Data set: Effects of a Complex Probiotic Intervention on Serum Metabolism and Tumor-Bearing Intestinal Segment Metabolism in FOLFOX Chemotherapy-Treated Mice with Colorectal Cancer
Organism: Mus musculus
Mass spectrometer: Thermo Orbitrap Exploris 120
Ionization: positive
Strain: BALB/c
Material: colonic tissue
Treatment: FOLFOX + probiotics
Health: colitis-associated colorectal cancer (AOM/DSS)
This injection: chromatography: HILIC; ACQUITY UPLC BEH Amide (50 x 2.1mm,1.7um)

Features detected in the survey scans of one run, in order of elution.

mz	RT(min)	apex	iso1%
764.523	1.47	3.1e5	64
724.527	1.49	1.7e6	-
750.542	1.49	9.7e5	51
365.134	1.49	6.1e5	-
796.526	1.49	5.2e5	45
792.552	1.49	4.5e5	-
728.558	1.49	3.6e5	-
766.535	1.49	3.4e5	-
754.572	1.49	2.7e5	-
768.552	1.50	1.3e6	-
744.552	1.50	8.0e5	36
756.553	1.50	6.4e5	-
798.539	1.50	5.8e5	43
780.551	1.50	5.7e5	-
746.567	1.50	4.9e5	-
452.128	1.50	3.3e5	-
820.524	1.50	3.3e5	55
772.526	1.50	3.2e5	-
824.557	1.50	3.1e5	52
432.383	1.50	3.0e5	-
822.539	1.50	2.4e5	-
790.537	1.50	2.4e5	-
88.112	1.51	2.9e6	-
83.060	1.51	2.4e6	-
240.069	1.51	1.0e6	-
164.057	1.51	7.9e5	-
122.081	1.51	4.7e5	-
96.922	1.51	3.5e5	-
105.066	1.51	3.1e5	-
112.896	1.51	2.6e5	-
111.091	1.51	2.6e5	-
358.277	1.52	4.2e5	-
446.326	1.53	8.6e5	31
126.066	1.53	8.5e5	-
87.055	1.53	4.9e5	-
576.237	1.53	4.3e5	-
171.055	1.53	3.1e5	-
133.072	1.53	2.6e5	-
80.948	1.53	2.4e5	-
480.277	1.54	3.1e6	29
516.299	1.54	2.7e6	33
538.281	1.54	1.9e6	31
265.154	1.54	1.9e6	17
554.254	1.54	1.7e6	31
271.092	1.54	1.2e6	-
561.356	1.54	8.6e5	37
421.247	1.54	7.7e5	-
652.337	1.54	6.9e5	-
162.066	1.54	6.2e5	-
376.189	1.54	5.5e5	-
560.264	1.54	2.7e5	-
412.342	1.55	8.7e5	29
657.290	1.55	4.7e5	-
97.040	1.55	4.0e5	-
126.128	1.55	3.4e5	-
442.353	1.55	2.8e5	-
201.937	1.55	2.8e5	-
718.537	1.55	2.6e5	-
141.999	1.56	3.0e6	-
263.142	1.56	1.9e6	12
594.376	1.56	3.8e5	-
123.988	1.56	2.9e5	-
108.055	1.57	2.6e6	-
136.062	1.57	1.4e6	-
356.262	1.57	6.7e5	-
318.181	1.57	5.0e5	-
196.083	1.57	4.5e5	-
88.076	1.57	4.2e5	-
143.995	1.57	3.9e5	-
178.071	1.57	3.3e5	-
113.046	1.57	2.8e5	-
422.326	1.59	1.1e6	27
807.636	1.59	9.5e5	50
294.063	1.59	4.8e5	-
311.069	1.59	3.9e5	-
81.045	1.59	3.1e5	-
85.029	1.59	2.7e5	-
312.130	1.60	1.7e6	12
225.090	1.60	1.5e6	-
851.639	1.60	8.5e5	47
182.048	1.60	6.5e5	-
180.088	1.60	5.5e5	-
186.112	1.60	2.7e5	-
833.650	1.61	1.5e6	47
835.665	1.61	1.3e6	48
849.624	1.61	1.1e6	46
799.669	1.61	9.8e5	50
304.075	1.61	7.1e5	-
244.190	1.61	5.6e5	-
90.410	1.61	5.6e5	-
384.310	1.61	4.0e5	-
805.620	1.61	3.6e5	-
244.129	1.61	3.3e5	-
90.521	1.61	2.9e5	-
332.261	1.61	2.8e5	-
831.634	1.61	2.6e5	-
464.386	1.62	1.3e6	31
78.175	1.62	9.4e5	-
90.186	1.62	8.4e5	-
407.203	1.62	4.3e5	-
90.297	1.62	3.9e5	-
330.247	1.62	3.3e5	-
275.135	1.62	3.1e5	-
219.076	1.62	2.9e5	-
184.003	1.62	2.9e5	-
452.260	1.62	2.8e5	-
408.214	1.62	2.6e5	-
386.326	1.63	3.2e6	24
293.059	1.63	3.1e6	-
118.032	1.63	1.2e6	-
227.114	1.63	7.4e5	-
380.185	1.63	4.9e5	-
394.295	1.63	4.6e5	30
326.138	1.63	3.1e5	-
286.089	1.63	2.5e5	-
396.311	1.64	1.5e6	24
81.290	1.64	9.7e5	-
440.337	1.64	8.5e5	29
335.127	1.64	6.1e5	-
781.623	1.64	5.7e5	49
797.654	1.64	3.1e5	64
100.039	1.64	3.0e5	-
779.606	1.65	4.8e5	42
543.317	1.65	4.2e5	-
336.070	1.65	3.3e5	-
391.176	1.65	3.2e5	-
281.099	1.65	3.1e5	-
795.575	1.65	3.0e5	-
258.160	1.65	2.6e5	-
462.370	1.65	2.4e5	-
298.114	1.66	3.4e6	11
104.107	1.66	2.0e6	-
358.295	1.66	1.0e6	20
259.103	1.66	7.1e5	-
415.291	1.66	6.8e5	42
438.321	1.66	6.3e5	-
102.091	1.66	4.6e5	-
84.181	1.66	2.9e5	-
527.379	1.66	2.4e5	-
77.951	1.67	1.5e6	-
81.066	1.67	1.3e6	-
392.279	1.67	7.4e5	27
745.623	1.67	6.8e5	-
242.113	1.67	3.7e5	-
336.138	1.67	3.1e5	-
753.591	1.69	1.7e6	42
751.574	1.69	1.1e6	60
743.607	1.69	7.3e5	46
205.060	1.69	7.3e5	-
80.618	1.69	5.8e5	-
292.144	1.69	3.9e5	-
414.322	1.69	3.5e5	-
916.618	1.69	2.8e5	-
1080.364	1.69	2.5e5	-
81.290	1.70	2.1e6	-
329.149	1.70	1.6e6	21
769.561	1.70	1.6e6	40
264.107	1.70	1.5e6	-
436.355	1.70	9.7e5	25
767.544	1.70	9.4e5	-
81.402	1.70	8.9e5	-
81.178	1.70	6.1e5	-
434.339	1.70	5.3e5	-
1077.844	1.70	3.2e5	-
739.574	1.70	3.0e5	-
78.398	1.71	2.2e6	-
368.279	1.71	8.1e5	-
520.377	1.71	6.7e5	52
115.086	1.71	5.7e5	-
713.553	1.71	3.8e5	76
729.074	1.71	3.2e5	-
79.733	1.71	2.8e5	-
89.034	1.71	2.6e5	-
185.059	1.71	2.5e5	-
714.560	1.72	2.3e6	89
723.542	1.72	2.2e6	33
715.572	1.72	1.6e6	42
722.546	1.72	9.9e5	87
597.285	1.72	9.8e5	34
80.618	1.72	8.8e5	-
167.048	1.72	8.1e5	-
302.215	1.72	7.8e5	-
1109.844	1.72	7.0e5	65
726.056	1.72	6.7e5	-
166.051	1.72	6.1e5	-
82.393	1.72	5.8e5	-
383.789	1.72	5.6e5	45
1077.344	1.72	5.2e5	-
716.060	1.72	4.8e5	-
356.279	1.72	4.7e5	-
304.165	1.72	4.4e5	-
1084.822	1.72	4.4e5	97
1073.833	1.72	4.2e5	93
1131.823	1.72	4.2e5	80
291.079	1.72	3.6e5	-
988.655	1.72	3.1e5	-
699.539	1.72	2.9e5	-
176.146	1.72	2.5e5	-
810.531	1.72	2.5e5	-
801.543	1.72	2.4e5	-
